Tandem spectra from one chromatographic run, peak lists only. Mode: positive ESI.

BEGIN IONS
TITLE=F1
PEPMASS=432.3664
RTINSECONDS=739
150.069 20
151.076 100
152.081 18
163.115 4
175.083 6
177.092 7
189.096 3
191.108 36
192.114 8
203.107 7
205.123 3
414.349 55
415.352 15
416.359 3
END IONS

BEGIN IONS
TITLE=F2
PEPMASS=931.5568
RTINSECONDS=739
127.039 7
215.185 6
307.230 13
335.140 8
335.258 14
365.103 10
491.256 5
653.311 100
654.321 31
655.326 12
681.352 30
682.345 22
683.363 7
769.485 29
770.495 8
END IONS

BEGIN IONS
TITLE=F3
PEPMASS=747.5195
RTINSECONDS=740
121.102 23
131.086 11
133.104 12
135.117 11
147.118 25
159.118 12
173.134 18
175.151 13
215.181 14
259.205 13
261.223 21
307.228 75
308.229 20
335.258 50
336.264 12
357.280 100
358.281 13
585.451 17
END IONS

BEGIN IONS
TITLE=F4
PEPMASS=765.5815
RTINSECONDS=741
184.076 7
243.213 3
245.156 6
247.164 3
261.184 6
309.259 13
310.260 5
313.277 3
337.253 7
355.263 52
356.266 17
357.279 100
358.283 16
373.274 10
374.278 4
729.544 11
730.552 5
END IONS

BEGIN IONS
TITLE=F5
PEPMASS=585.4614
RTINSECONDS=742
95.087 58
109.103 79
119.087 54
121.102 60
133.102 100
135.117 68
145.102 63
147.117 64
159.118 76
161.134 70
171.117 49
173.134 85
175.148 53
187.149 61
215.180 54
307.228 85
335.257 60
567.439 63
END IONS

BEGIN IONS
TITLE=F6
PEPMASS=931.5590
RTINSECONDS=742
307.228 10
335.262 6
347.097 8
491.274 6
653.314 100
654.317 23
655.319 7
681.348 52
682.347 15
683.350 5
769.484 19
770.491 8
END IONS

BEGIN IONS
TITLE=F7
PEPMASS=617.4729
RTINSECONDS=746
125.060 9
133.102 9
147.119 11
163.113 13
181.125 12
184.960 8
197.134 10
331.955 12
393.967 10
395.978 11
413.977 13
415.980 18
457.997 11
475.990 27
477.988 35
519.401 16
540.005 100
558.012 20
END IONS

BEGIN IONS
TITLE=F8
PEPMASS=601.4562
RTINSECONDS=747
107.087 12
145.103 12
147.083 15
151.079 14
157.103 11
159.117 11
165.093 50
173.134 12
185.132 14
187.148 15
203.145 30
207.137 12
211.149 11
221.156 100
222.159 22
287.203 11
299.200 11
340.239 20
END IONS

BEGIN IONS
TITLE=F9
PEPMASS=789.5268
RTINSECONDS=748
95.085 6
133.102 5
184.075 100
185.077 9
201.166 7
219.175 41
220.175 6
229.191 4
257.193 5
275.202 29
293.210 5
335.258 62
336.268 7
349.242 10
350.232 4
609.448 25
610.445 9
786.131 5
END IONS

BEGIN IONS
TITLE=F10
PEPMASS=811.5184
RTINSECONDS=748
125.023 5
161.134 6
184.051 8
184.076 100
185.079 8
299.265 5
315.190 18
335.265 5
365.230 5
467.274 6
519.289 59
520.301 7
533.267 24
649.453 7
808.538 10
809.518 6
END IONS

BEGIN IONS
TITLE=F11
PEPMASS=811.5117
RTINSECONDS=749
184.075 100
185.075 9
254.241 7
303.100 5
315.195 36
316.188 6
335.256 11
351.239 6
497.297 6
519.197 6
519.298 97
520.294 32
521.298 7
533.271 58
534.276 25
649.450 7
808.517 14
809.506 10
END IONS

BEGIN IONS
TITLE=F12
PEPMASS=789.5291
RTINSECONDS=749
119.087 5
147.117 6
173.133 5
184.075 33
219.176 98
220.178 15
257.190 5
275.202 38
276.203 8
335.259 100
336.264 20
337.266 5
349.237 21
407.316 6
609.452 46
610.449 18
787.146 5
789.520 5
END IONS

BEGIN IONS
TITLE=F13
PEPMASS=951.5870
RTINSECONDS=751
307.221 40
659.361 98
695.317 48
811.496 100
812.494 57
END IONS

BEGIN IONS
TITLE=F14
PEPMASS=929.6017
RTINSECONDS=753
97.066 7
133.102 12
135.120 9
143.093 8
149.099 8
159.115 8
179.146 16
219.177 9
239.132 6
275.202 84
276.204 27
293.184 7
313.275 70
314.276 17
349.238 46
350.240 19
587.468 100
588.469 38
END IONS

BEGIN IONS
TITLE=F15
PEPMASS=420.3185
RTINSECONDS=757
108.048 12
110.062 20
119.086 4
136.004 6
136.040 100
137.046 7
145.105 9
154.051 20
195.109 4
220.101 4
234.121 5
241.101 4
248.128 7
273.994 5
376.328 6
377.322 6
402.299 25
403.302 6
END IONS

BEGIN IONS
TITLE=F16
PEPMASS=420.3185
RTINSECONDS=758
108.046 16
109.101 4
110.061 8
136.041 100
137.042 4
138.057 5
154.052 13
220.098 3
376.320 4
402.299 14
403.304 6
END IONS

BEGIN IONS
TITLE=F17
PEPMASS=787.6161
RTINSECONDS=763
184.075 100
185.076 3
313.275 9
405.295 50
406.302 15
524.500 3
END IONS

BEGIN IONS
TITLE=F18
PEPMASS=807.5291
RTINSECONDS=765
95.086 4
128.060 4
180.104 4
184.075 100
185.077 6
301.155 8
333.201 6
383.363 4
405.297 28
406.304 11
408.252 3
423.307 30
424.313 4
497.316 10
551.287 8
584.243 3
666.389 3
807.524 89
END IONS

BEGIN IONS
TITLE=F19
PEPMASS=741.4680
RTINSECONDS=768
137.059 4
185.043 3
306.281 4
307.225 6
469.281 4
491.262 100
492.264 26
493.270 5
629.441 9
630.445 7
END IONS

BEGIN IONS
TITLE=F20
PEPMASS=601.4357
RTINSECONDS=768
119.086 16
133.103 11
145.102 17
151.078 11
157.101 12
159.120 14
165.093 60
171.118 11
175.115 10
181.124 18
203.145 32
221.155 100
222.158 12
234.162 11
247.168 14
287.203 11
340.240 19
440.291 15
END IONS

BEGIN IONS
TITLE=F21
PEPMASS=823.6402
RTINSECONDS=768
145.104 7
181.084 6
184.074 16
189.004 6
249.146 6
264.851 6
306.125 5
307.115 6
363.286 7
423.307 100
424.313 13
425.314 6
585.402 9
763.487 6
821.519 6
END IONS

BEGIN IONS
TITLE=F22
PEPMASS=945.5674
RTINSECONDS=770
169.026 5
667.331 17
668.333 5
681.338 6
945.553 100
END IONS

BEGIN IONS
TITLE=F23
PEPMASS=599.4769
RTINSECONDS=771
121.101 16
133.101 13
145.102 25
160.091 20
165.092 51
171.118 17
185.134 20
203.145 37
208.147 15
209.135 13
211.147 14
221.154 100
247.172 27
299.201 26
340.240 13
352.239 20
440.289 13
599.471 18
END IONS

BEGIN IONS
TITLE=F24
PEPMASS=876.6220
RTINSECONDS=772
250.255 8
262.253 100
263.257 28
272.259 9
273.264 6
280.265 8
301.253 4
502.324 4
504.476 13
505.485 5
516.478 41
517.483 11
518.491 11
534.493 28
535.466 4
535.500 10
697.523 4
858.593 10
END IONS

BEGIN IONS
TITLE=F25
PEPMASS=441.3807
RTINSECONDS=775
107.088 32
109.099 33
123.119 53
135.118 66
137.132 48
149.098 34
149.135 41
175.152 28
177.167 34
189.165 46
191.185 31
203.146 31
233.191 68
235.171 49
247.205 33
287.235 100
288.235 38
423.363 29
END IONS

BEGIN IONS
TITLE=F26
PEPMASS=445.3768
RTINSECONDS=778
137.099 7
149.098 11
163.113 8
164.084 19
165.093 100
166.096 8
175.115 4
177.094 9
177.132 5
190.096 5
191.109 11
192.108 5
203.108 11
205.124 21
217.126 5
219.141 5
428.364 21
429.358 7
END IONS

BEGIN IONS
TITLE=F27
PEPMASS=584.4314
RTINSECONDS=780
119.087 52
133.102 52
145.102 92
147.081 38
157.102 78
159.119 49
165.093 67
171.118 52
173.135 57
185.134 47
197.133 53
203.145 55
209.135 39
221.153 100
352.242 63
491.350 51
504.357 75
558.018 42
END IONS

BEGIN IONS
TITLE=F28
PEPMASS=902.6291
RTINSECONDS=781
321.260 5
339.268 18
340.272 4
357.279 10
358.283 3
492.310 100
493.313 36
494.319 6
510.320 6
848.580 3
END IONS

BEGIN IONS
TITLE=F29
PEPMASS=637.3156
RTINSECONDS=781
459.220 9
486.200 7
503.244 8
549.281 13
550.287 7
559.268 100
560.275 41
561.275 13
578.290 8
579.287 7
587.259 25
588.265 7
597.412 5
605.286 8
606.276 6
619.295 64
620.296 26
621.304 7
END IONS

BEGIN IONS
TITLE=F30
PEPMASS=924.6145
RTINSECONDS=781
184.074 38
492.306 19
532.298 55
533.316 25
922.007 100
923.031 27
END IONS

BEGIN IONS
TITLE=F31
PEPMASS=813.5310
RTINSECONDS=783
123.122 6
147.120 10
163.113 6
180.103 11
184.073 100
185.071 15
189.132 6
239.088 6
275.202 7
337.272 6
339.298 12
413.226 7
519.298 28
520.288 7
521.315 14
535.290 17
698.513 7
811.498 9
END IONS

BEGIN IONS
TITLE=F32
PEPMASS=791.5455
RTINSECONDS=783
95.083 8
97.031 8
107.091 11
135.128 7
179.141 14
184.075 39
187.148 12
259.205 11
261.221 7
277.216 27
293.212 12
299.261 7
335.260 100
336.259 30
351.251 15
611.463 21
612.474 14
789.527 8
END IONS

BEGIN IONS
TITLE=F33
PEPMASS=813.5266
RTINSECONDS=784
101.028 6
149.134 8
184.074 87
185.031 6
185.077 11
243.089 11
317.207 13
335.262 9
339.294 18
395.205 6
424.311 6
519.291 100
520.302 29
521.300 10
522.301 8
535.285 65
536.299 26
651.458 6
END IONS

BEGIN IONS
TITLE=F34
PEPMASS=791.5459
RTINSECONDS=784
121.102 10
123.119 9
135.115 16
145.103 11
159.118 11
179.145 10
184.075 20
241.194 9
259.207 15
261.219 8
277.220 30
333.240 8
335.257 100
336.262 23
351.250 33
352.260 9
611.467 20
612.474 11
END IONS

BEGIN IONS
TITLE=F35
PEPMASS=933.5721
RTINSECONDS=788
179.143 32
277.220 40
278.211 19
313.275 79
314.275 16
336.236 13
347.099 16
351.258 20
589.478 61
590.482 27
607.285 14
629.268 27
630.276 15
655.330 100
656.334 28
681.348 64
682.349 40
771.512 22
END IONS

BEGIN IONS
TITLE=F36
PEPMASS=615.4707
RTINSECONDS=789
93.073 10
133.113 13
159.114 11
159.203 11
163.112 12
181.121 11
199.024 11
223.061 11
229.160 11
297.124 10
317.205 17
318.214 19
329.249 13
335.223 100
336.231 18
337.234 22
359.017 16
613.437 29
END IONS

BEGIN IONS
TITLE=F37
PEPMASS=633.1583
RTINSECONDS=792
109.101 7
161.131 9
207.137 15
223.065 9
224.064 10
281.176 9
287.013 8
299.059 7
301.061 13
313.278 10
356.076 5
357.071 20
519.400 22
520.407 13
577.279 6
631.432 7
631.482 7
633.153 100
END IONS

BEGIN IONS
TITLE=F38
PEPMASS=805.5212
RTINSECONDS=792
146.985 4
155.114 3
184.076 53
185.079 3
217.119 4
251.124 3
304.260 3
331.192 3
497.305 5
497.331 7
549.276 6
550.267 4
611.463 3
803.534 5
805.512 100
END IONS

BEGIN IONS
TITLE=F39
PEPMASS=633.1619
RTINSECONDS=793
167.055 23
223.065 38
224.070 24
225.047 39
226.045 23
227.041 25
285.015 32
286.009 23
287.009 48
299.064 49
300.063 33
301.061 57
355.072 37
356.072 41
357.070 100
358.067 34
361.028 30
519.404 32
END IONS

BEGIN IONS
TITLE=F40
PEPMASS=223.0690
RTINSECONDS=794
114.947 6
132.958 5
155.978 6
169.036 28
171.013 8
188.989 5
191.003 75
192.003 23
194.995 5
196.976 9
198.993 8
206.995 5
207.034 72
208.035 19
209.014 100
210.015 12
211.009 8
214.991 16
END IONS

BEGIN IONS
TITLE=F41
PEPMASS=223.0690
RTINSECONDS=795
162.967 6
164.988 6
167.056 10
169.036 26
170.041 6
171.019 7
191.002 77
192.003 21
192.998 14
196.976 7
207.032 77
208.036 19
209.013 100
210.013 17
211.011 7
214.988 8
215.985 6
217.000 6
END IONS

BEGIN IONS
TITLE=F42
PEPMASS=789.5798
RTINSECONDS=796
93.069 4
184.075 100
185.077 4
186.079 5
219.179 11
275.205 10
337.279 17
349.240 6
357.284 6
358.280 6
359.284 3
397.269 12
398.276 4
415.283 16
611.461 5
612.466 3
END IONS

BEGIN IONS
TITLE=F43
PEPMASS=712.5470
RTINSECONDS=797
94.066 6
107.090 5
149.134 4
162.134 5
231.212 8
232.213 7
243.215 5
248.239 13
260.239 100
261.242 16
262.251 5
272.259 5
278.247 12
514.462 10
515.457 5
532.474 9
533.481 6
597.486 6
END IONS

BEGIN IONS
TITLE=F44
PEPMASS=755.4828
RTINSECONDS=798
184.075 100
185.073 4
491.261 8
505.275 3
629.441 6
END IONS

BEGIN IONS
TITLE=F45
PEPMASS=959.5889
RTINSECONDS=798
122.111 5
315.171 5
367.110 6
681.350 8
682.352 6
789.567 5
799.512 5
959.575 100
END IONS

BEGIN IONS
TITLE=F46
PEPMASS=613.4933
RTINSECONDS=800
109.102 40
121.102 32
133.102 35
135.119 40
145.102 35
149.135 37
159.118 38
161.133 31
173.132 31
175.150 34
187.149 41
259.210 39
261.224 77
333.245 37
335.261 100
336.262 35
337.272 50
595.474 59
END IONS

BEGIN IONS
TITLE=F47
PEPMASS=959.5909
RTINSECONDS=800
335.261 15
519.299 5
681.342 100
682.345 33
683.351 6
797.521 11
798.521 7
END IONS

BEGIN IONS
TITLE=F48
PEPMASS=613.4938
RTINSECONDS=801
95.087 23
109.102 33
121.103 31
133.103 33
135.118 28
145.102 23
147.119 30
149.134 31
159.118 29
161.133 29
173.134 36
187.150 26
259.208 36
261.222 74
333.243 21
335.259 100
337.273 32
595.471 38
END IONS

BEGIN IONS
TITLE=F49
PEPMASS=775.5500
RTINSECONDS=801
109.103 6
121.101 8
133.103 7
135.120 7
145.104 7
147.116 8
149.133 7
159.119 7
173.133 6
259.205 8
261.224 22
333.242 6
335.259 100
336.262 18
337.271 9
387.252 6
613.482 16
614.486 8
END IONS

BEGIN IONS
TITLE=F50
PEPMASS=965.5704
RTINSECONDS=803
261.224 25
332.157 20
335.150 31
335.259 100
336.158 16
336.267 25
337.148 14
409.189 15
497.317 23
498.320 18
571.232 15
659.365 24
831.456 32
832.456 22
833.443 20
961.582 84
962.588 51
963.580 18
END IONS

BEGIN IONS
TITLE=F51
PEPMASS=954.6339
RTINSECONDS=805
121.102 6
133.104 4
149.135 4
163.148 3
173.132 3
259.205 4
261.223 20
262.227 6
263.245 4
333.244 4
335.259 100
336.262 22
337.273 8
595.471 10
596.480 10
613.478 12
614.488 5
681.350 8
END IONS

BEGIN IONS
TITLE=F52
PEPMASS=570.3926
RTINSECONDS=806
182.050 100
183.057 18
194.051 24
195.059 6
196.066 49
250.113 42
251.118 10
283.264 8
284.292 14
285.298 6
302.301 6
312.329 6
502.315 14
503.330 6
514.319 26
515.328 11
568.570 12
570.385 29
END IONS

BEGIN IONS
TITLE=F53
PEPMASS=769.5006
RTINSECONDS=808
119.085 3
147.115 2
184.076 20
195.011 2
328.245 3
333.244 2
429.096 3
463.268 2
489.242 5
490.245 2
491.266 3
492.268 2
519.279 3
611.422 3
626.528 2
766.569 3
767.473 26
769.490 100
END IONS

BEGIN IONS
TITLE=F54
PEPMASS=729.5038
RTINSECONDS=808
105.074 6
129.078 7
147.119 8
149.130 8
157.100 7
184.075 100
187.144 8
261.223 12
277.192 11
280.264 10
281.178 16
293.217 6
307.226 14
335.229 8
341.310 18
369.243 7
547.434 7
552.502 16
END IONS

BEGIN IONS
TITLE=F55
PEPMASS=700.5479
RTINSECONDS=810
177.165 3
184.075 40
219.208 7
248.238 100
249.241 19
250.255 8
258.248 6
262.254 40
263.260 10
266.252 17
280.257 6
490.468 5
502.458 16
503.466 5
504.477 6
520.468 13
573.487 4
575.498 4
END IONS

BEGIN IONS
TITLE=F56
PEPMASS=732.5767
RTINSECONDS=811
184.074 73
245.228 12
262.255 53
263.239 10
272.259 11
277.180 8
280.265 64
281.268 15
298.276 38
314.272 8
316.286 14
516.479 7
534.484 22
552.497 100
553.501 44
570.509 18
571.512 10
572.492 7
END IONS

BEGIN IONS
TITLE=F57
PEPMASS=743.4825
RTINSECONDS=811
93.069 14
121.104 12
161.134 13
179.142 14
184.073 68
197.081 11
233.189 12
249.182 14
306.279 23
307.231 34
491.259 100
492.268 37
493.279 64
494.282 14
571.468 19
601.513 35
602.522 12
629.438 13
END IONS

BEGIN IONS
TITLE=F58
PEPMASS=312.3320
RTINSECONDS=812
81.069 36
102.094 100
109.107 47
116.111 85
121.102 33
122.112 40
171.114 33
218.865 80
END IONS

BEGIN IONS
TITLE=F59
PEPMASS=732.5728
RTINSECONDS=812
184.076 100
185.077 7
249.182 7
250.264 8
262.248 24
263.242 10
272.266 8
277.181 13
280.263 30
298.278 10
414.297 10
534.493 20
536.504 12
552.493 50
553.495 19
570.503 14
571.515 10
589.449 12
END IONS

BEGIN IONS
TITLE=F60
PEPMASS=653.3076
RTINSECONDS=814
355.264 9
465.201 7
465.238 19
480.246 13
503.259 7
535.271 22
536.274 7
541.386 8
566.280 7
579.260 100
580.265 39
581.263 14
593.273 15
594.283 35
596.292 10
621.265 16
622.266 10
653.301 52
END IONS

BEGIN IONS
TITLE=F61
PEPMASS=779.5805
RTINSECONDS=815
105.072 3
133.102 5
135.117 5
161.137 5
184.074 100
185.079 3
259.206 15
307.226 3
333.246 7
341.307 8
342.294 3
597.488 4
615.501 23
616.499 11
617.511 4
END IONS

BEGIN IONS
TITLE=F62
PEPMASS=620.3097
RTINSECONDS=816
331.954 11
351.961 8
393.971 20
413.978 13
415.973 10
455.988 19
459.219 7
460.224 7
461.233 10
475.994 23
477.990 37
533.255 8
540.006 93
541.008 8
558.017 33
561.285 100
562.288 41
593.276 14
END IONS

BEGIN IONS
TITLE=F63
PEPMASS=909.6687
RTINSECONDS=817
95.091 63
173.139 80
279.101 62
305.983 100
419.238 75
441.182 64
739.423 63
END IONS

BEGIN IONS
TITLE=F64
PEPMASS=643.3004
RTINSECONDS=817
123.117 55
149.000 41
181.159 39
284.819 34
517.387 100
640.550 64
641.447 42
641.591 52
END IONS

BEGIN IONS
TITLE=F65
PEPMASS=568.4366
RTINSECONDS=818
119.087 51
133.103 44
143.086 56
145.101 100
147.119 32
157.103 72
159.118 35
169.105 35
171.118 71
173.134 47
175.149 29
183.119 52
185.132 55
195.118 30
197.134 74
199.149 35
209.134 58
211.149 49
END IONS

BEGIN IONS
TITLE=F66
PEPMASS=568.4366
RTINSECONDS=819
105.071 35
119.086 54
133.102 60
143.087 51
145.103 100
147.118 40
157.103 64
159.119 60
171.119 65
173.134 49
175.149 48
183.118 52
185.134 58
187.149 38
195.119 36
197.134 62
209.133 64
211.149 42
END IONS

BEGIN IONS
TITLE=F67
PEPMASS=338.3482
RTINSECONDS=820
93.071 53
95.087 80
97.067 60
97.102 75
100.077 61
107.087 90
109.102 71
111.080 51
111.118 45
114.093 52
121.101 87
125.097 50
135.118 100
139.113 42
149.134 75
163.151 53
296.330 51
303.306 38
END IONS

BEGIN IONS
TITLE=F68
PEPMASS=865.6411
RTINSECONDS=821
109.100 100
117.090 98
137.050 99
301.155 96
END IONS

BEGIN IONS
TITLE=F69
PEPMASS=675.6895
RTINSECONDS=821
111.117 4
114.093 4
121.102 4
135.119 6
142.123 4
149.135 8
163.150 4
177.163 4
212.204 4
226.220 4
254.252 4
268.264 4
303.305 18
304.308 5
321.316 31
322.318 6
338.343 100
339.346 25
END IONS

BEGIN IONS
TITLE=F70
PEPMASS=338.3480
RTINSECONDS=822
93.071 62
95.087 80
97.066 49
97.103 77
100.077 62
107.087 84
109.102 59
111.082 67
111.118 31
114.093 79
121.102 99
125.097 39
128.108 32
135.118 100
139.113 38
149.134 67
296.333 29
303.306 27
END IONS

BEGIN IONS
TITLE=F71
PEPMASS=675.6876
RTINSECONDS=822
97.102 4
111.118 5
114.092 5
128.108 5
135.119 6
142.124 4
149.134 6
156.139 4
184.171 4
212.203 4
226.218 4
240.233 4
303.306 19
304.309 5
321.316 31
322.320 7
338.342 100
339.345 25
END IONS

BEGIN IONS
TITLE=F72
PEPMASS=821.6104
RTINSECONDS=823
105.073 83
181.052 76
184.068 88
185.074 96
242.131 76
429.163 73
560.487 73
818.526 91
819.551 85
819.595 100
END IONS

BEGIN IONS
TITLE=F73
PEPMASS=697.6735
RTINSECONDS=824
105.074 5
107.089 6
121.102 10
126.093 5
159.114 9
175.150 6
245.224 5
260.237 38
261.245 5
278.255 10
321.261 5
360.324 100
361.325 27
498.474 9
573.496 8
575.498 5
694.127 7
695.111 7
END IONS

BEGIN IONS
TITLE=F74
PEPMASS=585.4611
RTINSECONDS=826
107.087 58
109.102 57
121.103 93
133.103 73
135.119 74
147.118 95
149.134 65
159.118 82
161.135 60
173.133 92
175.151 51
187.148 72
215.182 53
233.193 52
261.223 64
307.227 90
335.258 100
567.440 84
END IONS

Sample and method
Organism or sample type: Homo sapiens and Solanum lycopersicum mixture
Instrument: maXis
Study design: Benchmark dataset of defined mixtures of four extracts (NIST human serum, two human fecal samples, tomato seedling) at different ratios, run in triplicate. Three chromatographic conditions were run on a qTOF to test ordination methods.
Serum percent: 0
Material: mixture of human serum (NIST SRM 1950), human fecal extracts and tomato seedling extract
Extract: 70/30 methanol/water, SPE Oasis HLB
Project: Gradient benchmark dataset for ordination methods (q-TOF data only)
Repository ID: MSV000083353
